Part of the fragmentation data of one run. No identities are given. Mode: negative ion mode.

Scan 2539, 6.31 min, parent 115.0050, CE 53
vs (>60%): 91.9909. s (25-60%): 51.3184 52.6927 52.7621 60.3550 60.3788 66.7389 67.7848 68.2307 69.3007 74.3363 90.5900.

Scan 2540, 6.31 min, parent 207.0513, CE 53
vs (>60%): 91.9938. s (25-60%): 91.9875. m (5-25%): 60.2849 78.4383 86.7248 111.7051 161.0627.

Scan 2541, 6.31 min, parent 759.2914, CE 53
vs (>60%): 79.9579 91.9890 514.2845. m (5-25%): 63.9858 74.9275 180.0211 184.0602 255.3130.

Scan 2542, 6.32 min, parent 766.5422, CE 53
vs (>60%): 78.9596 91.9933. s (25-60%): 766.5443. m (5-25%): 126.9200 232.8490 338.3863.

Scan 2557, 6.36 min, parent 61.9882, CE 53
vs (>60%): 61.9884.

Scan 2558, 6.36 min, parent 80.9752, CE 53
vs (>60%): 54.6062 59.7371 62.6788.

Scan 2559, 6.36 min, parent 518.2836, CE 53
vs (>60%): 81.9536 518.2886. m (5-25%): 79.9578 81.9618 82.9615 83.9580 91.9882 91.9944 115.0496 314.3568 383.9636.

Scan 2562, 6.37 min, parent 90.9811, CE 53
vs (>60%): 53.9387 69.4690 75.0359 82.0217.

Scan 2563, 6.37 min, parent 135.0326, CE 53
vs (>60%): 89.0252 92.0264 135.0332. s (25-60%): 77.0141 91.9932.

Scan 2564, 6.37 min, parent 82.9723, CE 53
vs (>60%): 58.2467 71.4901 77.1072 79.5445.

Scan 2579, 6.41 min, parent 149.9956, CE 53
vs (>60%): 91.9895 149.9958. s (25-60%): 93.9100 106.0059 127.0175. m (5-25%): 97.0389.

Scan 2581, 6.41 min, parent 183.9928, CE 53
vs (>60%): 68.9958. s (25-60%): 69.9992. m (5-25%): 79.9181 91.9900 112.9868 113.9905.

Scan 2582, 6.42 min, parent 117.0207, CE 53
vs (>60%): 73.0297. s (25-60%): 91.9941 117.0208. m (5-25%): 91.9876 99.0100.

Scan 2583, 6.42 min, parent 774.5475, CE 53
vs (>60%): 78.9594. s (25-60%): 774.5493. m (5-25%): 81.9991 91.9898 91.9952 130.0229 142.8997 166.8369 252.1413 304.9691.

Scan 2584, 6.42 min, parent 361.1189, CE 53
vs (>60%): 76.9257 91.9923 97.1095 181.1460 184.0475 184.9820 324.1297. s (25-60%): 63.0552 66.0109.

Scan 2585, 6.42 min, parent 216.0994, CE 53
vs (>60%): 91.9910. s (25-60%): 131.0840 173.0958. m (5-25%): 98.9287.

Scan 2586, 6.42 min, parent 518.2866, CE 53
vs (>60%): 81.9536 518.2900. m (5-25%): 79.9578 83.9580 91.9895 108.9787.

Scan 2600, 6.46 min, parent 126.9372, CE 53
vs (>60%): 82.9467 91.9931. m (5-25%): 56.3321 84.2888.

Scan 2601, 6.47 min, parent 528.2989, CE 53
vs (>60%): 79.9578 528.3002. m (5-25%): 80.9656 91.9923 106.9821. w (<5%): 142.1166 247.1507 436.1493.

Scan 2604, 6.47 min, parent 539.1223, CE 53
vs (>60%): 91.9932. s (25-60%): 107.0517 253.1230 297.1137 539.1265. m (5-25%): 52.9637 62.9850.

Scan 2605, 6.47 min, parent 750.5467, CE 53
vs (>60%): 78.9594. s (25-60%): 91.9884 91.9944 750.5477. m (5-25%): 59.9996 60.0217 89.9691 98.0983 386.3222 676.5253.

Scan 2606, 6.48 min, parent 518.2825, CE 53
vs (>60%): 81.9535 518.2892. m (5-25%): 68.9605 79.9581 81.9620 82.9618 83.9581 91.9882 91.9942 182.1339 188.8228 387.2844 464.6742. w (<5%): 58.0091.

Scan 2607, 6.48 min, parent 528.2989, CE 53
vs (>60%): 79.9578 91.9927. m (5-25%): 80.9655 217.0084 228.9918.

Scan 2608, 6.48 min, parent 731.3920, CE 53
vs (>60%): 79.9579 91.9896 514.2841. m (5-25%): 80.9660 93.0553 338.6769 379.9150 465.3548 621.3685.

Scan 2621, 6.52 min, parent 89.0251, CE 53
vs (>60%): 89.0250. w (<5%): 60.2803 68.1890 68.8542 71.0139 76.2998.

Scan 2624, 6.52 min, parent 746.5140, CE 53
vs (>60%): 78.9595. s (25-60%): 91.9890. m (5-25%): 54.3447 59.6567 74.4184 83.1296 88.5091 314.6253 508.6985.

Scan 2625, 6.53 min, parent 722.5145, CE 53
vs (>60%): 78.9595. s (25-60%): 722.5212. m (5-25%): 86.1213 91.9918 181.1202 214.2220 232.1428 395.8976.

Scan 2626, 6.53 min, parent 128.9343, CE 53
vs (>60%): 91.9921. s (25-60%): 84.9436 112.1008. m (5-25%): 79.9293.

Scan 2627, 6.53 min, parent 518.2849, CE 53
vs (>60%): 81.9537 518.2881. s (25-60%): 91.9914. m (5-25%): 79.9578 81.9620 82.9615 83.9579 108.9779 126.0045 379.2673 407.4016 506.5281.

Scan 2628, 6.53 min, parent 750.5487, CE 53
vs (>60%): 78.9594. m (5-25%): 60.0861 67.9452 68.0844 140.8466 145.0352 214.9489 649.1827.

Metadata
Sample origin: Mus musculus
MS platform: Thermo Q Exactive Orbitrap
Preparation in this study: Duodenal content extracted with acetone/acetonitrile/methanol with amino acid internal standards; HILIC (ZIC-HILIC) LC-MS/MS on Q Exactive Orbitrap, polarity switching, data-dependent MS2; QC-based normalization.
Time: 4 h after injection
Treatment: intracerebroventricular leptin
Dose: 3 µg per mouse
Material: duodenum intestinal content
Sample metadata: sample source: Intestinal content
Data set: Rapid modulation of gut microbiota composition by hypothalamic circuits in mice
